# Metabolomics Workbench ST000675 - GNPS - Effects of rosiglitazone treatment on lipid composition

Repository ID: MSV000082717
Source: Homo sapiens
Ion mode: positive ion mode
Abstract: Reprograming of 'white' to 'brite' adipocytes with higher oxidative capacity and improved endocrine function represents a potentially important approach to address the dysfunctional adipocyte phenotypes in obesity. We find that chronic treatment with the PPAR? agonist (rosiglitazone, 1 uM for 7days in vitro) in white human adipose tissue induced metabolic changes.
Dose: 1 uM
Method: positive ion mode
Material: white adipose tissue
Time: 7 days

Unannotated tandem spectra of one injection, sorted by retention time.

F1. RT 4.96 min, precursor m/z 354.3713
59.0684; 3 / 88.1155; 5 / 103.0731; 4 / 145.1004; 3 / 273.2569; 3 / 284.2924; 15 / 296.1901; 5 / 309.1964; 2 / 309.2224; 14 / 337.2255; 5 / 354.3686; 100

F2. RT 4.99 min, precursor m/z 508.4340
59.0657; 19 / 118.1218; 81 / 404.1585; 100

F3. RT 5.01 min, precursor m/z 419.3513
71.0897; 5 / 85.0989; 3 / 85.1111; 2 / 125.0648; 4 / 127.1501; 7 / 149.0224; 65 / 153.0538; 24 / 275.1629; 11 / 363.0977; 2 / 419.3517; 100

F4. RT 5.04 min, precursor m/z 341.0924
77.0414; 3 / 152.0585; 21 / 229.0449; 13 / 341.0940; 100

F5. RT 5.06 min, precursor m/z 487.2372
147.0181; 7 / 147.1221; 12 / 165.0281; 4 / 229.0091; 4 / 323.1959; 3 / 417.1596; 100 / 424.9117; 5 / 487.2334; 24

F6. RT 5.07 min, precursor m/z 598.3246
223.0545; 4 / 253.2134; 4 / 281.0446; 5 / 283.0508; 10 / 311.2534; 3 / 327.2491; 10 / 505.1119; 15 / 521.1498; 2 / 563.4572; 41 / 598.3226; 100

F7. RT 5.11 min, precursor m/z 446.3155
165.0908; 75 / 175.1108; 3 / 179.1087; 14 / 418.3732; 16 / 428.3600; 16 / 428.3724; 5 / 429.3673; 51 / 446.3121; 100

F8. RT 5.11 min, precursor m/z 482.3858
59.0597; 4 / 164.0849; 4 / 165.0927; 14 / 283.1721; 6 / 424.3359; 100 / 437.3616; 7 / 441.2928; 12

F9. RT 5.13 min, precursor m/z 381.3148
69.0493; 5 / 133.1040; 10 / 172.9429; 20 / 195.1265; 3 / 199.1193; 3 / 260.9615; 3 / 381.3169; 100

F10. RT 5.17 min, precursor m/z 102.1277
58.0698; 9 / 60.0482; 64 / 60.0846; 14 / 72.0814; 2 / 74.0990; 5 / 102.1298; 100

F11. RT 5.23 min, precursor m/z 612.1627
190.9965; 3 / 207.0310; 17 / 223.0615; 31 / 225.0475; 2 / 248.9868; 4 / 265.0114; 4 / 265.0197; 2 / 266.9967; 10 / 281.0508; 100 / 297.0779; 51 / 299.0682; 5 / 355.0681; 90 / 357.0758; 3 / 373.0775; 9 / 595.1415; 72 / 612.1584; 97

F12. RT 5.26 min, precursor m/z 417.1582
335.1693; 17 / 356.9496; 13 / 357.0056; 4 / 361.0934; 22 / 417.1570; 100

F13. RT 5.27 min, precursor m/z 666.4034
339.2981; 7 / 367.2396; 8 / 415.1909; 18 / 509.1815; 13 / 565.2396; 21 / 621.3082; 72 / 621.3437; 100 / 631.4943; 15 / 649.5034; 8

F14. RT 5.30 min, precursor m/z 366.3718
70.0686; 5 / 81.0783; 10 / 88.1131; 25 / 201.0419; 6 / 209.0835; 6 / 223.1127; 9 / 225.1651; 6 / 279.0915; 100 / 283.1683; 7 / 366.3748; 52

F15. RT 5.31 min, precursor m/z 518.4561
88.1132; 21 / 167.0805; 3 / 431.3498; 5 / 431.3651; 5 / 518.4580; 100

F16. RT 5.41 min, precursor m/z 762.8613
121.1035; 3 / 135.1157; 3 / 184.0675; 6 / 184.0800; 5 / 265.2552; 2 / 309.2817; 27 / 575.4946; 21 / 576.5148; 28 / 577.5116; 100 / 621.5612; 7 / 704.5050; 24 / 704.5455; 7 / 751.1810; 7 / 756.8393; 3 / 762.8600; 18

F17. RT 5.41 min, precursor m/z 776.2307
147.0636; 1 / 149.0459; 2 / 207.0325; 3 / 223.0614; 5 / 265.0205; 1 / 267.0000; 5 / 281.0500; 14 / 297.0805; 6 / 324.9919; 1 / 326.9544; 1 / 326.9770; 1 / 341.0171; 14 / 355.0701; 37 / 371.1012; 32 / 389.1043; 4 / 389.1362; 1 / 415.0372; 3 / 429.0863; 16 / 445.1193; 16 / 503.1078; 13 / 519.1400; 3 / 725.1698; 1 / 741.1891; 14 / 773.7335; 1 / 776.2278; 100

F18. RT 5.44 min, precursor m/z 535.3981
88.1113; 15 / 193.1260; 8 / 207.1384; 85 / 235.1258; 18 / 253.1441; 85 / 363.1756; 20 / 535.3943; 100

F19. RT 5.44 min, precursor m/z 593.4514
59.0626; 100 / 575.4436; 36

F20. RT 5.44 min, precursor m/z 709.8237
88.1110; 10 / 219.1283; 8 / 283.2608; 100 / 309.2731; 68 / 594.5132; 41 / 704.1490; 66 / 709.8208; 86

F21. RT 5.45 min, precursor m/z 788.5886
184.0703; 8 / 184.0759; 7 / 405.3105; 9 / 406.3195; 7 / 599.5033; 100 / 601.5145; 7 / 602.4945; 3 / 603.5320; 28 / 647.5250; 5 / 701.4510; 6 / 730.5316; 73 / 771.5154; 16 / 788.5862; 23

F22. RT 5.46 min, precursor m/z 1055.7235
283.2508; 3 / 283.2672; 3 / 309.2865; 3 / 593.4332; 4 / 1047.2122; 14 / 1055.7155; 100

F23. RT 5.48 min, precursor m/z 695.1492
133.0878; 9 / 265.2592; 3 / 283.2497; 8 / 283.2683; 26 / 284.2744; 3 / 309.2726; 25 / 309.2845; 21 / 310.2884; 7 / 579.5294; 35 / 579.5392; 23 / 580.5386; 14 / 683.7995; 5 / 689.4746; 10 / 695.1446; 100

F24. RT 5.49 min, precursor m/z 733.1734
133.0856; 2 / 184.0745; 15 / 185.0726; 7 / 309.2758; 71 / 310.2762; 9 / 652.4962; 5 / 727.4895; 7 / 727.5137; 6 / 727.8226; 6 / 733.1708; 100

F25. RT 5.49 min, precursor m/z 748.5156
133.0846; 6 / 198.1601; 2 / 309.2760; 37 / 310.2852; 3 / 341.1008; 3 / 549.4938; 4 / 563.5053; 100 / 576.5255; 3 / 736.8306; 5 / 742.4984; 7 / 742.5167; 8

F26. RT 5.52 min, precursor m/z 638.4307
88.1133; 9 / 223.0510; 5 / 271.2047; 3 / 279.1164; 4 / 335.1837; 3 / 453.1284; 6 / 509.1863; 21 / 565.2495; 16 / 621.3098; 100 / 638.4349; 35

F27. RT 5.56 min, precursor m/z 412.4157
88.1143; 5 / 100.1133; 8 / 133.0623; 4 / 156.1381; 6 / 212.2403; 25 / 227.2027; 21 / 230.2431; 8 / 230.2534; 5 / 297.2750; 6 / 311.1823; 2 / 395.3598; 9 / 395.3886; 5 / 412.4174; 100

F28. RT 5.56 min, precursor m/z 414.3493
88.1144; 30 / 122.0743; 4 / 150.0605; 1 / 150.0718; 2 / 151.0732; 9 / 152.0858; 3 / 302.1498; 18 / 397.3598; 6 / 414.3496; 100

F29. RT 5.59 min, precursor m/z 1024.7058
133.0905; 1 / 252.2610; 1 / 264.2650; 3 / 309.2779; 9 / 371.2262; 1 / 502.4905; 2 / 520.5089; 12 / 538.5237; 1 / 682.5598; 3 / 700.5620; 1 / 806.4941; 1 / 844.6017; 4 / 862.6185; 1 / 1006.6640; 12 / 1007.4933; 1 / 1016.1921; 7 / 1021.4509; 1 / 1024.6958; 100

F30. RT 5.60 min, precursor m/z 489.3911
131.0847; 5 / 137.0935; 4 / 149.0976; 4 / 151.0749; 2 / 165.0930; 6 / 177.0912; 16 / 191.1098; 3 / 191.1429; 4 / 205.1254; 3 / 219.1356; 3 / 221.1558; 1 / 233.1507; 4 / 247.1639; 2 / 289.2141; 2 / 317.2401; 2 / 345.2819; 2 / 359.2889; 2 / 373.3049; 2 / 383.3622; 2 / 401.3507; 2 / 401.3759; 4 / 411.3544; 6 / 429.3740; 73 / 489.3953; 100

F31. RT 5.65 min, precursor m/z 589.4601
59.0642; 10 / 165.0911; 1 / 429.3744; 7 / 447.3689; 2 / 529.3742; 1 / 535.1637; 2 / 536.4280; 2 / 554.4092; 4 / 572.4331; 14 / 589.4600; 100

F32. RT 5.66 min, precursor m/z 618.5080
88.1131; 20 / 573.4194; 10 / 618.5096; 100

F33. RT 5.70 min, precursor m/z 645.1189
89.0591; 8 / 133.0865; 5 / 195.1183; 5 / 309.2798; 100 / 639.4481; 27 / 645.1177; 75

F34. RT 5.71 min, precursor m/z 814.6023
184.0750; 14 / 430.4014; 3 / 673.5175; 2 / 756.5484; 100 / 814.6028; 33

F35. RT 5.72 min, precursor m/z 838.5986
184.0723; 16 / 577.5007; 9 / 578.5193; 38 / 653.5223; 8 / 780.5488; 100 / 838.5920; 14

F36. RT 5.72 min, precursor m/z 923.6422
89.0647; 1 / 265.2478; 1 / 283.1750; 1 / 283.2628; 11 / 309.2802; 14 / 331.1754; 1 / 415.3409; 2 / 419.2375; 1 / 503.3039; 1 / 906.6304; 2 / 915.1321; 18 / 923.6464; 100

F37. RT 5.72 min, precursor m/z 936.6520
133.0832; 1 / 177.1127; 1 / 227.1991; 1 / 309.2787; 22 / 331.1767; 1 / 353.2999; 1 / 441.3472; 1 / 459.3593; 1 / 503.4005; 1 / 551.3001; 1 / 652.5045; 1 / 745.4259; 1 / 919.6161; 1 / 928.1374; 13 / 928.6400; 1 / 933.6339; 1 / 936.6527; 100

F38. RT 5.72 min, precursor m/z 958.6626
309.2796; 24 / 310.2834; 1 / 327.2024; 1 / 353.3124; 1 / 419.2302; 1 / 441.3645; 1 / 463.2447; 1 / 503.3987; 1 / 507.3618; 1 / 595.3207; 1 / 725.5734; 1 / 726.5513; 2 / 941.6346; 1 / 950.1466; 12 / 950.2000; 1 / 955.5638; 1 / 955.6111; 1 / 958.6627; 100

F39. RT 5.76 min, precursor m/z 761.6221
184.0726; 23 / 575.5074; 6 / 576.5072; 35 / 703.5721; 100

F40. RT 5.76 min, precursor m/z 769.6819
184.0725; 23 / 185.0743; 3 / 309.2767; 3 / 385.3463; 100 / 512.2803; 3 / 583.5107; 2 / 769.6856; 25
